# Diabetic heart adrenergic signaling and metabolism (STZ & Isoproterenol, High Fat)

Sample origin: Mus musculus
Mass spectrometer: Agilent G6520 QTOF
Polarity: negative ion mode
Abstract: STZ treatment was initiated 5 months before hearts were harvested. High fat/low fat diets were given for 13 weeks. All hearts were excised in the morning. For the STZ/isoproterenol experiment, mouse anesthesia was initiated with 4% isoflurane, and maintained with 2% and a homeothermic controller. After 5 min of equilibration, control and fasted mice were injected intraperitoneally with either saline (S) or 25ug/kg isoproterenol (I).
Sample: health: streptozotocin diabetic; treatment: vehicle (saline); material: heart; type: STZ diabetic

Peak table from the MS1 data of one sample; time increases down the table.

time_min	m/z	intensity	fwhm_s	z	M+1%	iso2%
13.33	405.141	1.0e3	32	1	41	-
13.33	503.257	9.9e2	28	-	-	-
13.33	384.715	8.2e2	30	-	-	-
13.38	888.507	9.5e2	15	-	-	-
13.40	230.833	1.7e3	103	-	-	-
13.42	304.764	8.7e2	24	-	-	-
13.45	470.236	1.1e3	51	-	-	-
13.45	134.930	9.8e2	7	-	-	-
13.45	270.831	9.2e2	7	-	-	-
13.47	134.927	9.0e2	23	-	-	-
13.48	370.740	1.1e3	6	-	-	-
13.50	188.894	1.3e3	20	-	-	-
13.50	961.451	8.1e2	15	-	-	-
13.53	334.804	8.6e2	12	-	-	-
13.55	959.449	9.8e2	29	-	-	-
13.55	196.911	9.2e2	16	-	-	-
13.57	374.765	9.0e2	9	-	-	-
13.58	280.831	8.5e2	33	-	-	-
13.60	370.737	1.0e3	15	-	-	-
13.60	461.254	9.7e2	14	-	-	-
13.60	193.029	9.2e2	8	-	-	-
13.60	248.963	8.7e2	10	-	-	-
13.62	895.560	1.4e3	23	-	-	-
13.62	193.032	9.4e2	10	-	-	-
13.65	487.262	1.3e3	27	-	-	-
13.70	374.758	9.9e2	5	-	-	-
13.72	489.257	9.6e2	28	-	-	-
13.72	248.960	8.5e2	28	-	-	-
13.73	350.774	9.1e2	11	-	-	-
13.73	215.021	8.4e2	21	-	-	-
13.75	333.046	1.4e3	12	-	-	-
13.75	228.834	1.3e3	10	-	-	-
13.77	204.964	1.5e3	12	-	-	-
13.77	156.904	1.4e3	20	-	-	-
13.77	390.114	9.5e2	11	-	-	-
13.77	374.765	9.0e2	5	-	-	-
13.77	188.994	8.2e2	9	-	-	-
13.80	312.781	1.2e3	8	-	-	-
13.80	405.139	9.2e2	20	1	37	-
13.82	198.941	9.3e2	8	-	-	-
13.83	222.876	1.1e3	9	-	-	-
13.83	489.249	9.2e2	6	-	-	-
13.88	229.931	1.4e3	7	-	-	-
13.90	243.907	4.1e3	7	-	-	-
13.90	227.934	3.4e3	9	-	-	-
13.90	291.910	2.7e3	9	-	-	-
13.90	307.886	2.5e3	8	-	-	-
13.90	245.904	2.3e3	8	-	-	-
13.90	347.878	9.2e2	7	-	-	-
13.90	309.886	8.5e2	6	-	-	-
13.91	225.941	4.3e3	7	-	-	-
13.91	209.967	2.6e3	8	-	-	-
13.91	267.949	2.2e3	5	-	-	-
13.91	189.978	2.2e3	8	-	-	-
13.91	251.977	1.6e3	7	-	-	-
13.91	473.997	1.4e3	6	-	-	-
13.91	275.936	1.2e3	7	-	-	-
13.91	965.590	1.1e3	8	-	-	-
13.91	200.047	9.3e2	7	-	-	-
13.91	301.868	8.5e2	8	-	-	-
13.93	324.992	4.2e3	7	-	-	-
13.93	346.972	1.8e3	7	-	-	-
13.93	511.953	1.2e3	5	-	-	-
13.93	495.978	9.8e2	4	-	-	-
13.93	309.015	9.7e2	7	-	-	-
13.93	533.937	8.4e2	6	-	-	-
13.95	71.009	3.8e3	10	-	-	-
13.95	88.034	3.5e3	10	-	-	-
13.95	134.887	2.0e3	20	-	-	-
13.96	360.986	2.6e3	8	-	-	-
13.96	509.995	1.6e3	5	-	-	-
13.96	525.970	1.6e3	7	-	-	-
13.96	323.031	1.6e3	5	-	-	-
13.96	155.004	1.0e3	8	-	-	-
13.96	488.012	9.6e2	5	-	-	-
13.96	450.896	9.1e2	6	-	-	-
14.00	539.983	1.9e3	8	-	-	-
14.00	394.933	1.6e3	9	-	-	-
14.00	545.989	1.1e3	8	-	-	-
14.00	583.947	8.8e2	8	-	-	-
14.01	561.968	1.7e3	6	-	-	-
14.01	524.009	1.5e3	8	-	-	-
14.03	221.963	1.7e3	13	-	-	-
14.05	337.047	2.9e3	9	-	-	-
14.05	553.996	1.7e3	8	-	-	-
14.05	205.987	1.4e3	7	-	-	-
14.05	538.020	1.2e3	6	-	-	-
14.05	480.880	1.1e3	11	-	-	-
14.05	979.604	1.0e3	13	-	-	-
14.06	575.979	3.3e3	7	1	20	-
14.06	613.932	2.3e3	9	1	27	-
14.06	281.964	2.3e3	14	-	-	-
14.06	591.952	2.3e3	9	-	-	-
14.06	560.004	1.9e3	8	-	-	-
14.06	464.905	1.7e3	10	-	-	-
14.06	629.907	1.3e3	7	-	-	-
14.06	593.952	8.8e2	10	-	-	-
14.06	482.877	8.7e2	11	-	-	-
14.06	671.889	8.2e2	8	-	-	-
14.06	359.029	8.2e2	5	-	-	-
14.08	219.967	4.1e3	13	-	-	-
14.08	597.960	1.6e3	9	-	-	-
14.08	225.975	1.3e3	8	-	-	-
14.08	448.936	1.0e3	6	-	-	-
14.08	437.058	8.6e2	42	-	-	-
14.10	223.982	3.3e3	14	-	-	-
14.10	265.991	2.1e3	14	-	-	-
14.10	446.939	8.2e2	11	-	-	-
14.11	305.925	3.0e3	15	-	-	-
14.11	259.919	2.7e3	13	-	-	-
14.11	315.877	1.0e3	12	-	-	-
14.13	321.899	2.4e3	15	-	-	-
14.13	289.952	1.1e3	15	-	-	-
14.13	297.912	1.1e3	14	-	-	-
14.13	361.889	1.1e3	12	-	-	-
14.13	136.883	9.1e2	24	-	-	-
14.13	313.888	9.0e2	16	-	-	-
14.15	315.881	1.0e3	13	-	-	-
14.16	116.953	1.5e3	12	-	-	-
14.16	868.532	1.0e3	35	-	-	-
14.20	222.876	1.0e3	8	-	-	-
14.21	325.012	8.1e2	11	-	-	-
14.23	154.906	4.1e3	59	-	-	-
14.23	296.804	1.1e3	6	-	-	-
14.25	292.814	1.3e3	29	-	-	-
14.25	256.224	1.1e3	77	-	-	-
14.25	180.942	9.8e2	32	-	-	-
14.26	294.807	1.8e3	45	-	-	-
14.26	238.852	1.4e3	19	-	-	-
14.26	156.906	1.3e3	13	-	-	-
14.28	441.113	2.3e3	111	-	-	-
14.28	108.895	1.9e3	52	-	-	-
14.28	238.849	1.6e3	42	-	-	-
14.28	358.782	1.2e3	43	-	-	-
14.30	419.046	2.1e3	35	1	18	-
14.30	222.875	1.2e3	35	-	-	-
14.30	160.051	1.1e3	8	-	-	-
14.31	204.902	3.0e3	87	-	-	-
14.33	110.891	1.4e3	56	-	-	-
14.33	156.905	1.4e3	38	-	-	-
14.33	443.112	1.1e3	15	-	-	-
14.33	447.248	8.1e2	20	-	-	-
14.35	276.840	1.7e3	50	-	-	-
14.36	310.779	1.1e3	18	-	-	-
14.36	523.057	1.0e3	11	-	-	-
14.36	196.910	9.4e2	16	-	-	-
14.36	296.804	9.4e2	23	-	-	-
14.38	428.009	4.2e3	9	1	13	-
14.38	487.081	2.4e3	10	-	-	-
14.38	525.038	1.7e3	8	-	-	-
14.40	736.006	1.1e3	11	-	-	-
14.40	470.237	1.1e3	22	-	-	-
14.40	737.996	9.4e2	12	-	-	-
14.41	577.988	4.2e3	11	1	20	13
14.41	662.075	2.2e3	12	1	29	-
14.41	562.013	1.9e3	11	-	-	-
14.41	310.782	8.9e2	27	-	-	-
14.43	503.254	8.1e2	31	-	-	-
14.45	247.028	1.2e3	19	-	-	-
14.45	515.263	9.3e2	22	-	-	-
14.45	722.017	9.1e2	10	-	-	-
14.46	489.259	1.3e3	40	-	-	-
14.48	154.933	3.5e3	59	-	-	-
14.48	278.835	1.3e3	57	-	-	-
14.50	296.809	8.7e2	10	-	-	-
14.51	342.809	9.5e2	30	-	-	-
14.53	248.961	8.3e2	36	-	-	-
14.55	253.036	1.6e3	12	-	-	-
14.55	260.868	1.1e3	47	-	-	-
14.58	280.224	1.1e3	7	-	-	-
14.59	247.032	1.3e3	15	-	-	-
14.59	282.238	8.1e2	50	-	-	-
14.61	116.954	1.5e3	32	-	-	-
14.61	232.907	8.1e2	11	-	-	-
14.64	938.968	8.6e2	218	-	-	-
14.69	180.940	1.0e3	12	-	-	-
14.71	146.034	1.2e3	9	-	-	-
14.76	249.014	8.5e2	16	-	-	-
14.78	501.246	8.6e2	51	-	-	-
14.78	515.264	8.2e2	18	-	-	-
14.86	289.093	8.1e2	8	-	-	-
14.88	156.908	1.1e3	8	-	-	-
14.89	141.006	9.5e2	9	-	-	-
14.89	248.963	8.4e2	8	-	-	-
14.91	180.942	8.8e2	43	-	-	-
14.91	325.015	8.6e2	44	-	-	-
14.93	399.014	1.3e3	9	-	-	-
14.96	245.074	2.9e3	12	-	-	-
14.96	461.257	1.1e3	12	-	-	-
14.96	515.257	8.5e2	12	-	-	-
14.98	443.112	1.1e3	35	-	-	-
14.99	325.010	9.7e2	5	-	-	-
15.06	261.002	8.3e2	10	-	-	-
15.08	276.975	1.4e3	12	-	-	-
15.09	280.222	1.2e3	143	-	-	-
15.13	325.014	9.4e2	4	-	-	-
15.13	887.525	9.3e2	29	-	-	-
15.13	503.252	9.0e2	33	-	-	-
15.19	122.960	1.3e3	69	-	-	-
15.31	116.953	1.7e3	60	-	-	-
